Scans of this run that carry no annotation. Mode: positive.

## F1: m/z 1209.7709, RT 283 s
Product m/z	Height
466.2965	10000
467.2999	2925
468.2994	878
484.3076	3025
485.3098	911
486.3109	325
967.6154	4478
968.6184	2632
969.6165	1317
970.6157	480

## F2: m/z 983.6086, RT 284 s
Product m/z	Height
339.2677	432
464.2805	10000
465.2846	3123
466.2932	2932
467.2969	919
482.2903	1357
483.2935	397
488.2820	334
500.3026	1057
501.3029	304
506.2904	583

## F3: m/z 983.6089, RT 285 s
Product m/z	Height
339.2664	474
464.2806	10000
465.2845	2932
466.2942	3457
467.2979	1128
468.3019	349
482.2920	1666
483.2955	470
488.2793	421
500.3013	972
501.3040	310
506.2883	778

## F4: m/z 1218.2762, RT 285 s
Product m/z	Height
464.2795	1154
466.2964	10000
467.2999	2991
468.2994	889
482.2927	951
484.3056	3154
485.3163	976
500.3009	2367
501.3065	612
506.2881	3179
507.2900	947
967.6132	4446
968.6174	2578
969.6214	1231
970.6175	456
983.6085	854
989.5980	885
990.5940	489

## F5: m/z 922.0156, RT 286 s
Product m/z	Height
129.1100	130
181.1219	113
185.0918	117
211.0940	116
229.1351	136
271.1064	116
341.2805	163
342.3008	172
445.2934	127
464.2882	139
466.2941	1448
467.2861	337
468.2664	116
677.9642	220
753.9084	114
789.9797	211
790.0117	277
922.0175	10000

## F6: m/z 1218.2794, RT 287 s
Product m/z	Height
464.2808	1254
466.2972	10000
467.3004	2996
468.2934	617
482.2948	920
484.3058	3264
485.3109	1031
486.3097	479
500.3030	2191
501.3094	659
506.2900	3572
507.2893	862
967.6127	4026
968.6198	2612
969.6218	1158
983.6083	602
984.6094	519
989.5973	1011

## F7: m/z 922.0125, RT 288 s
Product m/z	Height
175.1474	148
184.0816	249
185.0862	130
269.1790	142
342.2909	145
385.0827	134
385.1456	146
401.2703	297
405.2799	219
417.1856	177
466.2987	1260
467.2177	137
467.2980	549
468.3040	152
484.2946	142
790.0000	155
790.9840	137
922.0162	10000

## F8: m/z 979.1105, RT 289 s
Product m/z	Height
464.2812	5762
465.2862	417
466.2969	10000
467.3009	3430
468.2986	885
482.2906	1952
484.3073	1492
485.3146	505
488.2813	692
498.2884	570
500.3031	2360
506.2896	7192
507.2921	2267
508.2918	762
967.6143	597
968.6145	470

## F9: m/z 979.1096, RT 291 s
Product m/z	Height
464.2820	5874
465.2827	468
466.2964	10000
467.3011	2937
468.2992	883
482.2920	1964
484.3083	1653
485.3184	409
488.2753	953
489.2813	329
498.2896	582
500.3061	2705
506.1758	348
506.2896	8608
507.2954	2759
508.2862	693
967.6205	884
968.6229	375

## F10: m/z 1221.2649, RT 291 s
Product m/z	Height
464.2824	870
466.2958	10000
467.3001	3240
468.2988	1205
482.2881	573
484.3081	3320
485.3086	1049
500.3052	1451
501.3033	486
506.2881	4519
507.2917	1327
508.2872	498
967.6135	3743
968.6134	2239
969.6117	1035
970.6161	502
989.5939	1088
990.6037	637

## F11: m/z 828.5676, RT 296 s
Product m/z	Height
126.0250	1078
323.2718	708
341.2849	1814
342.2898	373
466.2958	10000
467.2983	3403
468.2937	876

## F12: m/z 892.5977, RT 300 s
Product m/z	Height
126.0251	862
323.2780	366
341.2827	1084
355.2636	339
466.2968	10000
467.2998	3127
468.2989	888

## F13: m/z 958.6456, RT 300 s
Product m/z	Height
126.0240	599
323.2712	356
341.2812	1062
466.2958	10000
467.2997	3030
468.2991	936

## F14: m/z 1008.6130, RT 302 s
Product m/z	Height
126.0252	478
184.0749	417
323.2706	737
341.2817	1124
464.2871	456
466.1581	382
466.2958	10000
467.3023	2805
468.2953	1427
504.2513	767
506.2830	510
522.2899	1104
523.2941	482
528.2645	610
534.3243	450
969.5378	2358
970.5464	1436
971.5395	563

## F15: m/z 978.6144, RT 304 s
Product m/z	Height
458.3242	3723
459.3267	982
464.2792	4402
466.2970	10000
467.2970	2886
468.2936	994
476.3364	3040
477.3394	1296
482.2941	1707
484.3085	1439
488.2788	1201
494.3466	3708
495.3287	952
495.3524	1069
498.2860	660
500.3039	1223
506.2886	8354
507.2941	2411

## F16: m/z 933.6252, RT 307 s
Product m/z	Height
339.2676	826
414.2986	10000
415.3022	2815
416.3029	428
432.3095	1893
433.3129	659
450.3171	1207
451.3180	394
466.2985	1025

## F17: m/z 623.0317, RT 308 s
Product m/z	Height
289.9433	683
290.9272	486
331.9525	1001
351.9589	840
353.9548	467
393.9709	2053
413.9743	1277
415.9710	1385
455.9873	1952
457.9788	601
475.9937	2346
477.9873	3822
478.9825	556
540.0052	10000
541.0093	1300
558.0168	3354
559.0181	440
623.0319	9882

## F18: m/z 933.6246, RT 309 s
Product m/z	Height
126.0229	706
184.0745	401
323.2702	517
339.2661	918
341.2849	570
414.2987	10000
415.2972	2661
432.3110	2476
433.3137	654
447.3062	1270
448.3150	513
450.3218	1137
464.2387	411
464.2884	606
466.2995	6245
467.2962	1152
468.2680	401
468.3013	538

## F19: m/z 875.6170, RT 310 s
Product m/z	Height
321.2588	369
339.2668	1022
340.2719	312
356.2929	10000
357.2958	2524
358.3012	400
374.3048	1877
375.3058	461
392.3126	1572
393.3188	344
466.2964	1576
467.3010	469

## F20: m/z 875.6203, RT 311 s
Product m/z	Height
339.2676	1125
341.2856	371
356.2933	10000
357.2971	2764
358.2971	519
374.3042	1832
375.3072	468
392.3147	1537
466.2984	2671
467.3002	739

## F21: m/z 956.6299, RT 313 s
Product m/z	Height
126.0243	683
323.2715	587
341.2827	1134
342.2873	309
466.2980	10000
467.2999	2900
468.2951	1086

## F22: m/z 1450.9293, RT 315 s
Product m/z	Height
466.2973	10000
467.3000	2788
468.2965	787
482.2920	303
484.3080	4241
485.3109	1532
486.3060	591
506.2858	311
967.6168	8257
968.6183	5312
969.6179	2773
970.6241	668

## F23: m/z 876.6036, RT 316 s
Product m/z	Height
126.0240	593
323.2726	367
341.2824	1072
466.2958	10000
467.2996	3308
468.2978	1105

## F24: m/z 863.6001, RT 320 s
Product m/z	Height
126.0173	897
161.1378	676
184.0748	8218
185.0749	870
309.2596	2015
323.2805	924
337.2547	807
341.2825	938
355.2624	4287
356.2637	1038
373.2745	3425
374.2693	766
391.2858	1509
466.2989	10000
467.3021	3032
468.3017	1534
471.2681	609
473.3276	662

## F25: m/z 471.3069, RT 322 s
Product m/z	Height
104.1110	1652
119.0884	493
125.0017	514
133.1026	484
147.1186	1099
149.1351	732
159.1189	699
161.1340	756
173.1345	933
175.1483	602
184.0743	10000
185.0769	823
187.1471	898
189.1662	629
219.1401	520
231.1382	598
233.1526	476
285.2424	515

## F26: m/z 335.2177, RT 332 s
Product m/z	Height
99.0486	748
105.0730	1853
107.0916	1609
109.0691	946
109.1036	877
119.0874	831
131.0879	809
159.0819	839
173.1397	847
174.1280	877
177.0966	1136
184.0721	1747
191.1124	786
195.1038	763
215.1409	938
271.2018	831
276.1853	1838
335.2186	10000

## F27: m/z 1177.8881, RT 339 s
Product m/z	Height
339.2668	500
357.2764	10000
358.2798	2651
359.2835	341
375.2872	2214
376.2898	585
785.5935	1216
786.5974	633

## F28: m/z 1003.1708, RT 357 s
Product m/z	Height
104.1080	562
184.0743	6372
185.0763	430
496.3393	5737
497.3378	1924
498.3370	421
508.3438	604
510.3554	734
518.3184	4351
519.3215	1714
520.3375	3162
521.3442	1118
522.3541	10000
523.3557	2864
524.3622	510
542.3231	410
544.3336	1103
546.3526	423

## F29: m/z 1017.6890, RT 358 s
Product m/z	Height
104.1098	853
184.0741	10000
185.0779	627
478.3282	365
496.3373	6284
497.3415	1559
518.3216	334
520.3369	714
522.3534	4165
523.3577	1223
544.3358	310
1017.6883	919

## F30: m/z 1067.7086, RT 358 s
Product m/z	Height
104.1107	1332
184.0743	10000
185.0776	604
485.2643	1407
486.2651	392
496.3356	590
518.3165	445
520.3369	666
522.3540	3923
523.3584	1241
544.3348	5308
545.3376	1680
546.3548	5151
547.3552	1527
548.3594	352
568.3330	375
1065.6746	370
1067.7086	615

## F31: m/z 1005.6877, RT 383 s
Product m/z	Height
104.1103	1110
184.0742	2539
506.3575	531
524.3686	10000
525.3724	2996
526.3734	593
546.3520	565

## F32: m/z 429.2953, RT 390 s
Product m/z	Height
105.0756	93
107.0893	113
109.1036	83
119.0910	110
125.0034	169
133.1028	90
147.1127	100
149.1344	109
161.1312	135
175.1091	79
175.1506	80
184.0765	1470
185.0788	148
199.1484	78
213.1629	97
353.2022	153
427.2860	86
429.2949	10000

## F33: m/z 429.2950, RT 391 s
Product m/z	Height
95.0910	302
104.1105	229
109.1066	229
121.1067	208
124.9990	327
135.1153	318
147.1243	231
149.1366	192
161.1359	174
184.0747	3882
185.0838	422
191.1463	203
201.1721	189
229.1749	202
255.2117	166
353.2038	164
427.2836	203
429.2941	10000

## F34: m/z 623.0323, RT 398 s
Product m/z	Height
184.0734	2590
289.9437	838
329.9596	538
331.9532	1079
351.9596	865
353.9542	707
391.9744	549
393.9673	2456
395.9621	618
413.9775	1478
415.9690	1412
455.9882	2317
475.9957	2777
477.9901	4386
540.0046	9991
541.0083	1120
558.0190	3290
623.0349	10000

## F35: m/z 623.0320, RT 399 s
Product m/z	Height
184.0740	1916
269.9369	506
289.9418	811
290.9237	609
329.9538	535
331.9551	804
351.9604	562
393.9700	2429
413.9760	1567
415.9711	1462
455.9836	1915
457.9900	617
475.9932	2427
477.9892	4082
540.0068	10000
541.0089	1170
558.0173	3358
623.0323	9722

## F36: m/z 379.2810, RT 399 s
Product m/z	Height
95.0882	421
98.9802	494
106.0765	394
109.1058	421
131.0805	442
156.1013	746
161.1301	452
162.1375	436
184.0757	1688
195.1076	599
210.1469	436
211.1533	620
226.1519	399
271.2070	436
361.2770	442
377.1751	415
377.2586	2256
379.2816	10000

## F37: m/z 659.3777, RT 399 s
Product m/z	Height
146.9827	474
184.0745	10000
185.0744	881
475.2628	319
475.3342	1672
476.3455	818
477.3139	313
483.3414	9453
484.3447	3574
485.3608	503
599.3298	629
659.3807	1234

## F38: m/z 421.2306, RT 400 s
Product m/z	Height
97.1046	306
125.0051	589
133.1069	303
146.9822	1575
177.1248	306
184.0747	10000
185.0725	1189
199.1467	336
221.0384	644
221.0583	734
321.1440	1733

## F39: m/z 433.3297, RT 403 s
Product m/z	Height
107.0876	1281
125.0080	1151
147.1209	1438
159.1177	855
184.0759	10000
185.0769	673
185.1268	867
187.1499	981
197.1337	721
199.1506	928
201.1646	802
207.1415	964
227.1820	737
241.1599	737
337.2503	1965
338.2608	826
355.2552	2009
356.2683	912

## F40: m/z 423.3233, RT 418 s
Product m/z	Height
95.0887	2081
119.0892	1567
131.0911	1333
145.1027	1433
146.9825	3848
147.1189	1193
159.1162	1304
173.1361	1766
177.1689	1748
184.0755	10000
185.0798	895
187.1534	1467
199.1472	1064
201.1642	1603
221.0471	1901
233.1522	1492
321.1446	5840
421.2371	3533

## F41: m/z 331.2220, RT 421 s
Product m/z	Height
105.0736	500
106.0281	338
119.0868	520
131.0889	1045
133.0685	368
135.1193	696
139.9613	388
142.0647	358
143.0863	392
147.0728	343
168.0396	338
168.1532	343
202.0774	348
204.1844	466
213.1542	461
258.1681	623
329.1838	383
331.2195	10000

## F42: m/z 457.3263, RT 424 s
Product m/z	Height
109.1059	854
114.0732	463
124.9965	320
135.1188	490
147.1211	541
159.1193	341
161.1273	323
171.1220	418
184.0726	3218
188.1512	394
191.1461	409
191.1800	454
207.1249	323
213.1675	457
223.1483	346
421.3036	555
455.3250	367
457.3284	10000

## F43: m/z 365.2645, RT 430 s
Product m/z	Height
95.0899	580
119.0882	212
133.0999	194
147.1179	551
184.0756	235
187.1478	197
198.1218	330
205.0386	318
213.1660	306
221.0532	244
255.1901	218
258.1017	209
345.2592	224
348.1775	221
363.2540	350
363.3006	336
365.2637	10000

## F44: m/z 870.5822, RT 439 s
Product m/z	Height
146.9838	336
184.0738	3438
685.4839	322
687.5170	10000
688.5203	4307
689.5226	1190
811.5089	6987
812.5150	3125
813.5223	950
870.5842	4514

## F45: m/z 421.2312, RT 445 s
Product m/z	Height
98.9882	999
135.1172	871
146.9598	1107
146.9827	5483
147.1198	871
155.0138	1777
177.1634	1060
184.0737	2896
187.1509	1716
201.1634	1455
203.0434	1060
221.0557	5278
222.0648	907
233.1534	984
247.1692	1137
321.1433	6191
322.1516	1224
421.2289	10000

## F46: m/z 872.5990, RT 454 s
Product m/z	Height
184.0746	10000
185.0779	625
685.4949	550
686.5036	385
687.5153	1226
688.5225	643
689.4053	508
689.5350	5063
690.5305	1761
691.5356	789
810.5044	349
811.5108	810
812.5024	471
813.5251	3088
814.5244	1924
815.5267	441
870.5580	351
872.5993	2333

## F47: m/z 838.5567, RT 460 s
Product m/z	Height
146.9843	641
184.0747	5845
185.0751	401
653.4741	699
654.4766	386
655.4907	10000
656.4930	4119
657.5040	3574
658.5096	1003
777.4748	366
779.4836	6250
780.4874	2822
781.4962	2292
782.5049	689
836.5527	311
838.5585	3501

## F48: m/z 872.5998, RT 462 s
Product m/z	Height
184.0747	4290
689.5326	10000
690.5350	4563
691.5338	1163
813.5263	8164
814.5306	3821
815.5334	1124
872.6010	6299

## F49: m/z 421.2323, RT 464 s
Product m/z	Height
98.9874	639
124.9870	493
125.0156	475
131.0894	548
141.0861	706
146.9849	9204
155.0141	1102
184.0773	4316
185.0777	529
203.0416	3396
218.1037	469
221.0544	9600
222.0652	469
262.2205	487
321.1424	9731
322.1299	1229
353.2534	523
421.2334	10000

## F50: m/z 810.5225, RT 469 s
Product m/z	Height
146.9827	560
184.0740	10000
185.0766	516
627.4571	2903
628.4619	1333
629.4714	2240
630.4687	718
631.4810	591
751.4507	1647
752.4564	631
753.4694	1774
754.4735	435
755.4669	326
810.5267	994

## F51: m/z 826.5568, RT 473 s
Product m/z	Height
146.9845	615
184.0740	10000
185.0790	836
643.4847	3516
644.4940	1188
645.5018	1646
646.5071	562
767.4832	1827
768.4899	944
769.4965	1054
770.5039	413
826.5644	947

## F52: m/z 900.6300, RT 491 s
Product m/z	Height
104.1127	519
146.9853	581
184.0219	569
184.0751	6851
639.4788	630
657.4962	771
717.4621	915
717.5519	10000
718.5647	5298
719.5642	1451
763.4948	552
781.5156	515
841.4536	1179
841.5607	8438
842.5575	4172
843.5547	1199
898.6100	585
900.6249	6733

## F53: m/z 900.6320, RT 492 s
Product m/z	Height
184.0747	4990
185.0705	590
335.2666	438
395.2895	438
639.4621	447
717.3582	590
717.5607	10000
718.5549	4141
719.5778	1631
720.5242	555
781.4957	573
840.5937	793
841.2553	473
841.2955	473
841.5555	7329
842.5612	4336
843.5591	1318
900.6364	5024

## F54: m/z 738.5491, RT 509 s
Product m/z	Height
184.0725	100
484.3291	107
554.4944	56
558.4803	124
576.4952	84
601.5176	60
678.4834	63
738.5489	10000

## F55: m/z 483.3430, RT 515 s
Product m/z	Height
126.0255	783
184.0772	718
191.0712	790
208.1999	640
217.0377	1638
217.0545	1794
218.0520	705
235.0335	652
235.0616	1149
290.1379	568
437.3347	2617
438.3235	581
438.3478	809
441.2730	659
468.3153	5659
469.2725	673
469.3200	1515
483.3448	10000

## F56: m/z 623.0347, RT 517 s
Product m/z	Height
135.0038	820
289.9374	807
331.9548	1791
351.9545	1248
352.9396	824
353.9495	1151
393.9745	2358
411.9862	987
413.9737	1874
415.9597	1208
455.9866	2358
475.9955	1350
477.9850	4237
493.9976	846
540.0063	9617
541.0087	1601
558.0173	4053
623.0305	10000

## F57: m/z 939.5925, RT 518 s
Product m/z	Height
184.0740	555
200.9521	121
226.9507	167
324.9990	194
437.2014	170
520.3658	127
593.4607	106
613.4910	116
639.5094	106
737.4794	118
765.5201	131
799.5767	137
802.5034	129
808.5531	136
824.5201	113
824.5764	164
937.5757	362
939.5966	10000

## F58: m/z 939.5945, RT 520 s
Product m/z	Height
134.9662	656
184.0767	3262
200.9550	714
219.1685	935
220.0383	634
308.0565	729
324.9836	685
479.4027	619
641.4990	656
718.4412	795
738.4293	721
740.4996	825
765.4824	663
796.5487	677
797.5776	677
802.4860	987
937.5924	1009
939.5977	10000

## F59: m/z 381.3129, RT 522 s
Product m/z	Height
135.1168	4299
137.1339	3873
143.0798	4895
147.0812	4427
149.0973	4639
158.0878	3746
161.0932	8638
161.1344	7616
163.1474	5065
171.0942	10000
172.1040	3746
173.1010	4171
175.1048	6640
175.1382	3660
185.1065	7832
217.1689	3958
243.1729	4725
245.2264	7917

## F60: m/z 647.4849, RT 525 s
Product m/z	Height
109.0253	471
109.0989	485
127.0553	640
134.9987	688
184.0702	1104
195.1130	576
200.9527	618
264.2693	569
313.2762	478
335.2208	3655
391.2500	998
533.3014	485
645.4017	717
645.4577	1947
647.4884	10000

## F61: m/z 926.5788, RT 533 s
Product m/z	Height
164.0050	623
184.0735	767
206.0216	1554
290.0385	3762
291.0347	501
308.0498	1195
326.0618	10000
327.0661	709
481.3643	638
542.4862	542
601.5268	522
623.4877	972
625.4698	453
625.5214	492
666.4556	488
721.4722	673
725.5416	905
926.5851	1247

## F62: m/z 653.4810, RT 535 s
Product m/z	Height
155.1512	420
184.0831	482
244.9787	425
263.1256	420
270.9569	493
317.1822	1304
317.2149	3577
318.1232	414
331.1923	425
337.2596	516
369.1746	657
371.2157	420
597.4474	465
650.4690	555
651.3658	1298
651.4586	1904
651.5207	743
653.4763	10000

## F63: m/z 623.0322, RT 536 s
Product m/z	Height
289.9385	866
331.9376	1488
341.2002	2849
343.2029	1058
373.9631	978
393.9424	1084
393.9735	1897
413.9612	866
413.9846	898
455.9344	871
455.9804	1052
475.9881	2291
477.9865	4680
540.0038	8613
541.0243	1047
558.0138	3502
620.4929	1100
623.0351	10000

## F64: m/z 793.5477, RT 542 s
Product m/z	Height
146.9791	981
184.0745	10000
185.0750	553
542.4829	2866
543.4974	989
611.4679	896
613.4199	625
613.4762	1830
614.4771	593
657.4708	660
658.5292	737
666.4719	3323
667.4708	1021
725.5555	2191
726.5563	614
726.5903	931
737.4670	1561
738.4658	870

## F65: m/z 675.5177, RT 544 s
Product m/z	Height
109.1054	518
135.1196	765
147.1179	1130
149.1369	612
161.1321	1065
184.0710	515
200.9515	1880
215.1769	505
217.2025	505
226.9501	528
229.2009	626
308.2221	1192
309.2202	528
335.2183	1414
369.3476	2159
605.4689	492
673.5090	1492
675.5186	10000

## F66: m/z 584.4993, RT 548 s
Product m/z	Height
111.0899	553
128.9664	475
166.0969	403
174.9490	414
177.1126	458
191.0501	391
215.1025	565
251.9204	374
275.1560	414
301.1717	520
303.1493	397
517.2092	391
528.2675	1202
581.3259	419
584.4970	10000

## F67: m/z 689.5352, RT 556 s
Product m/z	Height
109.1029	265
135.0047	268
184.0735	1099
216.9263	364
335.1881	208
339.2909	310
351.2488	2158
352.2431	806
407.2259	427
407.2766	764
408.2725	475
686.4337	334
686.5418	259
686.5977	265
687.4566	295
687.5192	563
687.5610	548
689.5303	10000

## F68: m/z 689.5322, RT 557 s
Product m/z	Height
109.1053	195
158.9671	160
184.0723	1433
226.9542	249
293.1644	150
350.2464	152
351.2504	1917
352.2585	345
407.2292	407
407.2748	756
421.2263	148
686.4315	156
686.4737	199
686.5564	427
687.4429	205
687.4919	367
687.5363	503
689.5286	10000

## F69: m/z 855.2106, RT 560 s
Product m/z	Height
146.9859	252
184.0771	198
223.0659	193
224.0673	242
226.9494	197
299.0539	243
300.0642	247
355.0704	378
356.0716	332
357.0685	215
359.0209	342
361.0175	286
371.0908	231
373.0984	198
669.5001	216
671.5147	198
725.5611	182
855.2091	10000

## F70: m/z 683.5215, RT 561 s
Product m/z	Height
100.0797	512
216.9231	1159
218.9167	825
226.9540	995
341.2993	583
343.2180	2461
399.2631	1180
401.2334	740
413.3227	1024
421.2290	540
515.3322	640
544.2702	1209
545.2678	1351
560.4686	526
617.5370	576
681.3992	519
681.4984	1714
683.5201	10000

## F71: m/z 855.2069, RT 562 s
Product m/z	Height
146.9848	274
184.0753	441
223.0675	410
225.0517	213
299.0658	379
301.0528	378
355.0689	776
356.0674	603
357.0629	441
359.0286	399
360.0327	381
361.0157	261
371.0961	271
372.1042	239
373.0821	202
669.4937	334
670.5017	224
855.2075	10000

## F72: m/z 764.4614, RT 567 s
Product m/z	Height
134.9958	651
146.9276	408
146.9827	535
158.9646	9116
164.0011	540
184.0748	1663
216.9260	1027
225.1091	614
226.9511	10000
308.9484	461
560.4993	4399
561.3483	413
561.4930	1318
581.4520	757
599.5086	413
705.4419	487
760.5745	418
762.5539	625

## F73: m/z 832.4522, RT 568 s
Product m/z	Height
146.9877	644
158.9652	3250
184.0752	3115
184.8918	302
226.9507	10000
294.9301	402
560.4989	1674
561.4901	983
829.6140	360
830.5920	518
830.6804	328

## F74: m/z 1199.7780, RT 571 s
Product m/z	Height
121.1019	237
226.9374	330
352.9241	260
563.1849	257
726.3963	231
726.5360	285
732.4178	282
743.1307	240
743.4500	234
785.3918	324
802.5234	231
824.5671	430
825.5649	266
830.4394	224
1197.7742	529
1199.7688	10000

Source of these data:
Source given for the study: animalia
Acquired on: maXis
Preparation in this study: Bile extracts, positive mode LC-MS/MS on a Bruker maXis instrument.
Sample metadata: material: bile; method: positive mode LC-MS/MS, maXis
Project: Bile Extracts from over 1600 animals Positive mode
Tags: Bile Acids, Animals, Bile Salts
Repository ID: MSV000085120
